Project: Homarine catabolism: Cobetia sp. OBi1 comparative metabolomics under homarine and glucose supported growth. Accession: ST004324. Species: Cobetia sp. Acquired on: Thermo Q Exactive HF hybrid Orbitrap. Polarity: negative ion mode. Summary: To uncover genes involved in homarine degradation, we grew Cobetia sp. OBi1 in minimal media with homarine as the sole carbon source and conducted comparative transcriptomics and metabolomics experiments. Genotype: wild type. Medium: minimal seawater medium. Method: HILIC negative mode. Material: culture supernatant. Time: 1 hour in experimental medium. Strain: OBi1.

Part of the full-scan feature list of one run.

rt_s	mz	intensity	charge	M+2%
416	82.040	5.9e5	-	-
417	61.987	5.0e6	-	-
420	132.056	6.8e5	-	-
422	95.979	1.2e6	-	-
424	61.987	1.0e7	-	-
429	135.944	6.4e6	-	-
429	228.034	8.1e5	1	-
431	138.019	7.5e5	-	-
438	137.940	2.4e6	-	-
441	411.058	1.1e6	1	-
441	80.964	1.0e6	-	-
441	238.095	9.6e5	-	-
442	96.976	8.1e5	-	-
444	239.088	5.1e5	-	-
451	138.019	1.6e6	-	-
451	154.947	9.1e5	-	-
451	94.029	8.8e5	-	-
452	237.092	1.1e7	-	-
456	167.997	7.9e5	-	-
457	76.969	2.6e6	-	-
459	107.035	1.1e6	-	-
459	132.056	7.0e5	-	-
460	137.940	2.0e6	-	-
461	172.957	2.5e6	-	-
461	137.986	5.0e6	1	-
465	80.964	8.4e5	-	-
466	106.040	6.2e6	-	-
466	107.035	1.6e6	-	-
466	82.040	8.2e5	-	-
466	91.029	8.1e5	-	-
466	145.051	7.8e5	-	-
466	65.013	7.2e5	-	-
466	92.024	5.8e5	-	-
470	83.024	2.2e6	-	-
470	132.056	7.5e5	-	-
477	134.894	6.1e5	-	-
478	208.935	3.6e6	-	-
478	286.913	8.8e5	-	-
479	210.932	1.5e6	-	-
479	96.969	5.6e5	-	-
483	96.976	7.3e5	-	-
484	61.987	4.1e6	-	-
484	80.964	1.0e6	-	-
494	187.097	6.8e5	1	-
497	61.987	4.5e6	-	-
498	96.976	8.1e5	-	-
499	153.039	6.2e5	-	-
503	176.993	1.2e6	-	-
504	61.987	4.4e6	-	-
507	116.928	6.9e5	-	-
513	91.029	7.9e5	-	-
514	106.040	5.0e6	1	-
514	83.024	1.7e6	-	-
514	107.035	1.3e6	-	-
514	109.040	1.1e6	-	-
514	65.013	6.6e5	-	-
514	82.040	5.6e5	-	-
514	92.024	5.4e5	-	-
514	145.051	5.3e5	-	-
516	96.976	8.4e5	-	-
519	61.987	4.2e6	-	-
519	96.976	7.5e5	-	-
520	95.979	1.3e6	-	-
524	61.987	4.3e6	-	-
527	115.003	8.7e5	-	-
528	167.057	6.9e5	-	-
530	129.018	9.3e5	-	-
531	61.987	4.3e6	-	-
534	80.964	1.0e6	-	-
535	96.976	7.6e5	-	-
541	230.013	4.0e6	1	4
541	115.003	2.8e6	-	-
541	71.013	7.0e5	-	-
543	96.976	7.6e5	-	-
544	61.987	4.2e6	-	-
548	95.975	7.9e5	-	-
552	61.987	4.2e6	-	-
552	96.976	8.8e5	-	-
553	194.906	5.6e5	-	-
557	96.976	7.4e5	-	-
565	61.987	4.3e6	-	-
567	141.066	3.6e6	1	2
571	128.032	2.7e6	-	-
573	132.056	7.5e5	-	-
575	96.976	7.6e5	-	-
580	120.056	6.9e5	-	-
580	130.040	5.1e5	-	-
585	96.976	6.7e5	-	-
586	106.040	5.6e6	1	-
586	107.035	1.8e6	-	-
586	132.056	1.0e6	-	-
586	145.051	7.6e5	-	-
588	92.024	5.2e5	-	-
590	61.987	3.9e6	-	-
599	95.979	1.2e6	-	-
600	96.976	7.6e5	-	-
607	65.013	6.9e5	-	-
609	96.976	7.7e5	-	-
618	165.019	9.0e6	1	-
618	121.029	3.3e6	1	-
618	96.976	8.4e5	-	-
620	109.040	1.2e6	-	-
622	96.976	7.3e5	-	-
622	213.074	5.2e5	-	-
627	96.976	7.9e5	-	-
633	96.976	7.6e5	-	-
636	61.987	3.7e6	-	-
640	229.018	1.4e6	1	7
641	61.987	3.6e6	-	-
641	351.042	3.4e6	1	-
643	109.040	9.8e5	1	-
644	131.035	5.9e5	-	-
644	130.040	5.2e5	-	-
646	94.980	2.3e7	-	-
647	61.987	3.7e6	-	-
647	95.979	1.3e6	-	-
649	61.987	3.8e6	-	-
649	82.040	5.9e5	-	-
649	210.059	5.1e5	-	-
655	106.040	7.5e6	1	2
655	107.035	2.3e6	1	-
655	109.040	1.7e6	1	-
655	83.024	1.6e6	-	-
655	145.051	1.1e6	-	-
655	120.056	7.2e5	-	-
655	92.024	7.1e5	-	-
655	105.045	6.8e5	-	-
655	131.036	6.7e5	-	-
655	134.035	6.1e5	-	-
655	130.040	5.5e5	-	-
655	163.062	5.3e5	-	-
660	109.040	1.4e6	-	-
664	214.081	5.5e5	-	-
666	80.964	1.5e6	-	-
671	146.045	3.4e6	-	-
672	96.976	8.3e5	-	-
672	131.036	7.2e5	-	-
672	118.040	6.3e5	-	-
672	171.067	5.7e5	-	-
672	130.040	5.6e5	-	-
672	105.045	5.6e5	-	-
672	121.051	5.5e5	-	-
673	106.040	8.8e6	1	-
673	83.024	3.0e6	-	-
673	107.035	2.8e6	-	-
673	109.040	2.4e6	-	-
673	132.056	1.6e6	-	-
673	91.029	1.5e6	-	-
673	65.013	1.2e6	-	-
673	145.051	1.1e6	-	-
673	68.013	8.9e5	-	-
673	82.040	8.5e5	-	-
673	92.024	8.2e5	-	-
673	82.029	7.7e5	-	-
673	148.051	7.5e5	-	-
673	120.056	7.2e5	-	-
673	136.051	6.4e5	-	-
673	134.035	5.9e5	-	-
673	66.009	5.7e5	-	-
673	163.062	5.6e5	-	-
673	110.035	5.5e5	-	-
673	122.035	5.5e5	-	-
674	102.055	5.2e5	-	-
678	61.987	3.5e6	-	-
680	145.051	1.1e6	-	-
680	96.976	7.8e5	-	-
680	131.036	7.5e5	-	-
680	148.051	6.8e5	-	-
680	136.051	6.7e5	-	-
680	130.040	6.4e5	-	-
682	174.954	6.1e5	-	-
683	310.903	7.4e5	-	-
685	154.947	2.8e6	-	-
688	232.925	1.4e6	-	-
689	107.035	2.3e6	-	-
689	145.051	9.2e5	-	-
691	96.976	7.8e5	-	-
692	173.957	8.8e5	-	-
696	165.019	8.1e5	-	-
697	131.036	6.2e5	-	-
697	105.045	5.9e5	-	-
697	120.056	5.6e5	-	-
698	83.024	1.4e6	1	-
698	145.051	1.0e6	-	-
703	96.976	8.0e5	-	-
703	214.080	5.2e5	-	-
704	80.964	1.5e6	-	-
705	172.957	8.6e6	-	-
709	96.976	8.0e5	-	-
715	121.044	6.6e6	1	1
716	171.016	1.6e6	-	-
716	65.013	1.2e6	-	-
716	92.024	8.8e5	-	-
719	61.987	3.7e6	-	-
720	80.964	1.2e6	-	-
734	130.040	5.8e5	-	-
738	132.056	1.4e6	-	-
739	83.024	2.1e6	-	-
739	109.040	1.6e6	-	-
739	120.056	6.2e5	-	-
